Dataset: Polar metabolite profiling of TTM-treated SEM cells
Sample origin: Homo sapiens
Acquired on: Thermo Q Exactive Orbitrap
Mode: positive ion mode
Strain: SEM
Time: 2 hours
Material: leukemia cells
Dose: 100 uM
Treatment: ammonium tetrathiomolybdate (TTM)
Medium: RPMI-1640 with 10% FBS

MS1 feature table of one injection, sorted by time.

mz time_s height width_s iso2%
375.200 511 1.6e5 6 -
227.067 511 1.6e5 8 -
396.151 511 1.4e5 13 -
231.048 512 2.6e5 25 -
142.000 514 2.1e5 15 -
255.060 514 1.8e5 6 -
78.067 515 4.4e5 16 -
132.060 515 3.8e5 6 -
290.135 515 3.3e5 14 -
287.124 515 2.1e5 41 -
107.066 517 7.0e5 15 -
197.056 517 4.7e5 15 -
106.087 517 4.4e5 24 -
280.093 517 4.2e5 15 -
499.218 517 4.1e5 14 -
414.125 517 2.4e5 31 -
142.134 517 2.1e5 45 -
285.061 517 1.6e5 7 -
135.102 517 1.5e5 14 -
313.144 517 1.5e5 13 -
89.108 517 1.5e5 10 -
333.061 518 6.8e5 18 -
124.073 518 1.9e5 6 -
205.082 519 4.7e5 45 -
226.093 519 2.4e5 25 -
512.163 519 2.1e5 21 -
294.110 519 1.7e5 11 -
312.120 519 1.2e5 7 -
184.074 520 7.5e5 14 -
261.059 520 6.8e5 26 -
251.124 520 5.6e5 14 -
135.096 520 5.2e5 12 -
182.045 520 5.1e5 20 -
379.031 520 3.9e5 13 -
259.108 520 3.5e5 12 -
229.119 520 2.9e5 23 -
327.109 520 2.9e5 14 -
460.148 520 2.9e5 7 -
349.021 520 2.4e5 10 -
482.152 520 2.3e5 24 -
256.103 520 1.8e5 25 -
297.109 520 1.6e5 18 -
103.059 520 1.4e5 14 -
335.092 521 4.6e5 32 -
374.076 521 3.9e5 8 -
125.000 521 3.9e5 10 -
362.075 521 3.7e5 14 -
357.120 521 3.3e5 9 -
379.045 521 3.0e5 8 -
472.148 521 2.9e5 9 -
344.065 521 2.6e5 14 -
288.056 521 2.4e5 21 -
307.114 521 2.1e5 29 -
295.057 521 1.9e5 10 -
367.031 521 1.8e5 13 -
164.067 521 1.7e5 16 -
167.034 521 1.7e5 23 -
120.045 521 1.7e5 20 -
147.092 521 1.6e5 8 -
204.044 522 7.7e5 31 -
198.040 522 6.8e5 14 -
218.114 522 6.0e5 25 -
133.063 522 3.9e5 13 -
452.141 522 2.5e5 33 -
305.068 522 2.3e5 10 -
133.074 522 2.3e5 9 -
397.042 522 1.9e5 7 -
304.114 522 1.9e5 9 -
505.168 522 1.6e5 14 -
159.077 524 7.7e5 16 -
378.104 524 5.0e5 29 -
426.126 524 3.6e5 20 -
164.092 524 3.0e5 12 -
149.045 524 3.0e5 14 -
355.024 524 2.8e5 21 -
385.053 524 2.4e5 9 -
256.093 524 2.2e5 25 -
269.077 524 1.7e5 17 -
365.119 525 4.9e5 21 -
345.094 525 2.8e5 16 -
421.337 525 2.5e5 99 -
211.072 525 2.3e5 31 -
317.087 525 1.8e5 17 -
128.144 525 1.5e5 9 -
431.088 525 1.5e5 8 -
101.017 525 1.3e5 14 -
440.141 526 4.7e5 28 -
422.131 526 3.8e5 60 -
395.016 526 3.5e5 26 -
544.176 526 3.4e5 30 -
430.136 526 3.3e5 17 -
211.020 526 2.9e5 24 -
273.072 526 2.9e5 16 -
391.139 526 2.1e5 81 -
296.077 526 2.0e5 24 -
291.070 526 2.0e5 14 -
240.051 526 1.8e5 8 -
156.139 526 1.8e5 70 -
293.107 526 1.6e5 10 -
188.056 526 1.5e5 9 -
318.119 527 5.9e5 62 -
356.099 527 4.1e5 62 -
329.099 527 3.6e5 21 -
354.140 527 2.6e5 49 -
454.157 527 2.6e5 22 -
144.139 527 2.5e5 189 -
171.186 527 2.4e5 339 -
347.109 527 2.3e5 40 -
328.124 527 2.2e5 16 -
470.152 527 2.1e5 28 -
432.115 527 2.0e5 22 -
416.120 527 1.8e5 16 -
354.104 527 1.8e5 43 -
405.210 527 1.7e5 7 -
128.071 527 1.4e5 9 -
353.120 527 1.3e5 16 -
410.131 528 6.9e5 21 -
317.099 528 4.4e5 18 -
382.135 528 4.1e5 59 -
367.135 528 4.0e5 17 -
384.114 528 3.0e5 15 -
665.167 528 2.4e5 16 -
484.168 528 2.3e5 22 -
177.088 528 2.1e5 13 -
265.104 528 2.1e5 17 -
378.141 528 2.0e5 10 -
258.055 528 1.9e5 24 -
239.067 528 1.9e5 10 -
333.023 528 1.8e5 13 -
399.251 528 1.6e5 17 -
306.130 528 1.5e5 8 -
381.151 528 1.5e5 12 -
489.142 529 2.5e5 28 -
366.141 529 2.2e5 20 -
298.056 529 2.1e5 16 -
269.066 529 2.1e5 20 -
349.125 529 2.0e5 38 -
295.122 529 2.0e5 15 -
335.109 529 1.8e5 21 -
134.082 529 1.7e5 15 -
389.120 529 1.6e5 17 -
281.107 529 1.6e5 14 -
371.043 530 4.3e5 66 -
323.096 530 4.1e5 14 -
412.146 530 2.5e5 26 -
293.011 530 2.0e5 23 -
236.114 530 1.6e5 14 -
360.141 532 2.8e5 16 -
227.067 532 1.9e5 20 -
426.162 532 1.4e5 8 -
317.049 533 3.1e5 31 -
269.100 533 1.3e5 27 -
239.103 533 1.2e5 8 -
300.120 534 3.2e5 40 -
333.066 534 2.8e5 20 -
253.083 534 2.6e5 14 -
374.131 534 2.2e5 10 -
248.036 534 1.5e5 31 -
305.087 534 1.4e5 18 -
361.140 535 8.3e5 9 -
373.075 535 4.7e5 37 -
270.109 535 3.2e5 28 -
396.151 535 2.7e5 29 -
444.115 536 4.0e5 15 -
686.100 536 3.0e5 12 -
213.051 536 3.0e5 14 -
358.074 536 2.8e5 61 -
171.049 536 1.4e5 8 -
295.114 536 1.2e5 20 -
121.069 537 5.7e5 16 -
542.071 537 2.7e5 9 -
329.147 537 2.1e5 30 -
73.789 537 1.8e5 13 -
398.167 537 1.4e5 28 -
332.563 538 7.3e5 14 -
130.044 538 6.5e5 13 -
428.038 538 2.4e5 23 -
73.790 538 2.1e5 13 -
171.041 538 1.9e5 14 -
296.132 538 1.7e5 32 -
159.150 538 1.6e5 50 -
117.114 540 6.4e5 37 -
85.029 540 1.8e5 16 -
268.082 540 1.4e5 21 -
368.120 541 5.6e5 37 -
130.054 541 5.3e5 20 -
147.069 541 4.1e5 15 -
130.043 541 3.4e5 16 -
153.030 541 2.7e5 10 -
231.062 541 2.2e5 16 -
789.133 541 1.6e5 12 -
243.062 541 1.5e5 20 -
497.163 541 1.3e5 14 -
315.072 542 5.9e5 37 -
110.027 542 4.4e5 13 -
183.041 542 4.2e5 15 -
131.047 542 3.9e5 17 -
344.077 542 3.3e5 10 -
366.059 542 2.9e5 10 -
251.037 542 2.1e5 10 -
458.102 542 2.1e5 15 -
377.131 542 1.1e5 6 -
198.150 543 1.3e5 27 -
386.109 543 1.3e5 7 -
445.385 543 1.2e5 8 -
583.117 543 1.0e5 8 -
167.049 544 3.5e5 12 -
345.145 544 2.6e5 16 -
151.048 544 2.4e5 15 -
225.055 544 2.3e5 17 -
522.123 544 1.9e5 7 -
358.165 544 1.8e5 14 -
143.049 544 1.5e5 9 -
127.022 544 1.3e5 9 -
482.407 544 1.1e5 17 -
297.061 545 2.2e5 24 -
108.012 545 1.7e5 12 -
293.146 545 1.7e5 10 -
398.035 545 1.4e5 8 -
147.061 545 1.2e5 12 -
236.113 545 1.0e5 17 -
176.140 545 9.4e4 20 -
80.050 545 9.3e4 14 -
85.048 547 3.6e5 15 -
169.986 547 2.1e5 23 -
502.067 547 1.7e5 21 -
480.085 547 1.5e5 14 -
339.072 547 1.4e5 25 -
130.060 547 1.3e5 5 -
190.119 547 1.2e5 8 -
191.041 547 1.1e5 14 -
118.065 547 1.1e5 14 -
147.083 548 7.8e5 15 -
202.181 548 6.3e5 277 -
193.134 548 2.0e5 38 -
210.101 548 1.4e5 28 -
158.082 548 9.0e4 8 -
151.087 548 8.8e4 7 -
378.141 548 8.8e4 8 -
473.121 549 4.8e5 13 -
147.091 549 1.5e5 16 -
193.062 549 1.0e5 10 -
155.088 550 1.8e5 29 -
199.181 550 1.3e5 14 -
470.152 550 9.5e4 14 -
316.103 551 6.1e5 23 -
536.167 551 1.4e5 27 -
169.171 551 1.0e5 14 -
168.066 551 9.8e4 7 -
414.125 552 1.4e5 21 -
207.125 552 1.0e5 13 -
171.049 552 9.5e4 10 -
103.131 552 9.4e4 8 -
84.064 552 8.9e4 9 -
153.091 553 4.3e5 36 -
361.184 553 3.7e5 16 -
347.060 553 2.4e5 28 -
285.070 553 1.9e5 18 -
140.071 553 1.6e5 10 -
227.067 553 1.5e5 23 -
74.024 553 1.4e5 10 -
474.125 553 1.2e5 13 -
367.095 553 1.1e5 14 -
226.160 553 9.4e4 13 -
143.155 555 7.8e5 392 -
245.077 555 5.0e5 29 -
223.093 555 2.0e5 24 -
226.083 555 1.4e5 9 -
73.076 555 1.3e5 10 -
294.055 555 1.1e5 12 -
328.104 555 1.1e5 10 -
132.102 555 9.9e4 22 -
219.135 556 1.7e5 13 -
126.128 556 1.0e5 9 -
96.081 556 9.8e4 10 -
424.146 557 1.6e5 28 -
456.136 557 1.5e5 22 -
432.115 557 1.2e5 16 -
277.056 557 1.1e5 8 -
286.250 557 1.1e5 10 -
152.035 557 1.0e5 13 -
193.144 557 1.0e5 10 -
403.086 558 5.5e5 22 -
375.092 558 5.0e5 99 -
327.072 558 3.4e5 17 -
537.044 558 2.3e5 32 -
299.125 558 2.2e5 14 -
247.045 558 2.2e5 13 -
177.025 558 1.5e5 13 -
209.086 558 1.5e5 22 -
426.162 558 1.5e5 13 -
238.072 558 1.4e5 15 -
256.094 559 1.9e5 20 -
265.115 559 1.9e5 17 -
299.077 559 1.1e5 10 -
244.191 559 1.0e5 10 -
433.097 560 2.6e5 35 -
323.118 560 1.0e5 7 -
438.126 562 3.6e5 29 -
87.044 562 2.6e5 17 -
419.060 562 1.6e5 16 -
246.109 562 1.5e5 12 -
425.046 562 1.4e5 10 -
434.131 562 1.2e5 12 -
270.055 562 9.5e4 5 -
329.050 562 9.4e4 10 -
191.067 563 5.1e5 18 -
325.151 563 1.2e5 6 -
366.141 563 1.2e5 23 -
303.071 563 9.2e4 9 -
101.060 564 2.5e5 13 -
213.049 564 1.9e5 9 -
128.144 564 1.5e5 42 -
406.135 564 1.4e5 21 -
218.103 564 1.2e5 18 -
147.092 564 1.2e5 18 -
357.082 564 1.2e5 12 -
267.098 565 3.2e5 12 -
120.045 565 2.4e5 18 -
100.076 565 2.0e5 28 -
274.056 566 7.2e5 23 -
721.509 566 4.4e5 335 -
249.119 566 3.0e5 17 -
115.039 566 2.9e5 20 -
145.061 566 2.5e5 13 -
332.109 566 2.1e5 31 -
373.125 566 1.8e5 54 -
370.147 566 1.8e5 12 -
500.163 566 1.6e5 18 -
428.141 566 1.6e5 28 -
420.115 566 1.5e5 17 -
438.380 566 1.3e5 20 -
361.076 566 1.3e5 17 -
342.083 566 1.1e5 22 -
380.120 567 6.2e5 119 -
193.083 567 5.8e5 13 -
215.064 567 5.6e5 13 -
372.093 567 1.7e5 22 -
402.103 567 1.5e5 18 -
148.053 568 7.4e5 15 -
528.158 568 5.4e5 12 -
226.038 568 4.4e5 13 -
158.166 568 4.2e5 239 -
192.025 568 3.8e5 13 -
338.120 568 3.7e5 13 -
266.124 568 2.4e5 20 -
448.365 568 2.1e5 56 -
188.092 568 1.9e5 25 -
246.061 568 1.8e5 27 -
257.077 568 1.7e5 21 -
544.176 568 1.5e5 17 -
314.099 568 1.5e5 52 -
155.107 568 1.4e5 38 -
117.139 568 1.3e5 24 -
281.107 568 1.3e5 18 -
270.062 568 1.1e5 20 -
150.077 570 8.0e5 21 -
96.045 570 6.6e5 16 -
538.137 570 4.8e5 14 -
85.029 570 3.5e5 13 -
145.170 570 3.5e5 99 -
317.084 570 3.5e5 12 -
131.047 570 3.5e5 11 -
126.055 570 3.4e5 28 -
391.175 570 3.1e5 15 -
405.102 570 3.0e5 28 -
330.130 570 2.9e5 29 -
340.136 570 2.5e5 9 -
384.115 570 2.4e5 15 -
210.098 570 2.1e5 17 -
365.108 570 2.1e5 37 -
245.114 570 1.9e5 9 -
498.147 570 1.7e5 12 -
311.088 570 1.4e5 25 -
195.077 570 1.4e5 20 -
115.087 570 1.2e5 6 -
112.087 570 1.2e5 12 -
228.087 570 1.2e5 13 -
110.057 571 4.9e5 15 -
328.067 571 4.7e5 18 -
401.141 571 4.0e5 21 -
238.046 571 3.4e5 9 -
256.046 571 3.1e5 21 -
151.097 571 2.7e5 94 -
307.114 571 2.0e5 46 -
127.039 571 1.8e5 23 -
333.061 571 1.8e5 7 -
345.130 571 1.6e5 20 -
136.022 571 1.5e5 83 -
369.094 571 1.5e5 8 -
160.061 572 6.4e5 15 -
131.034 572 5.6e5 13 -
145.050 572 3.0e5 20 -
399.132 572 2.8e5 11 -
558.168 572 2.6e5 10 -
341.099 572 2.0e5 39 -
172.080 572 1.9e5 10 -
153.071 572 1.5e5 6 -
269.077 572 1.5e5 16 -
234.051 572 1.3e5 7 -
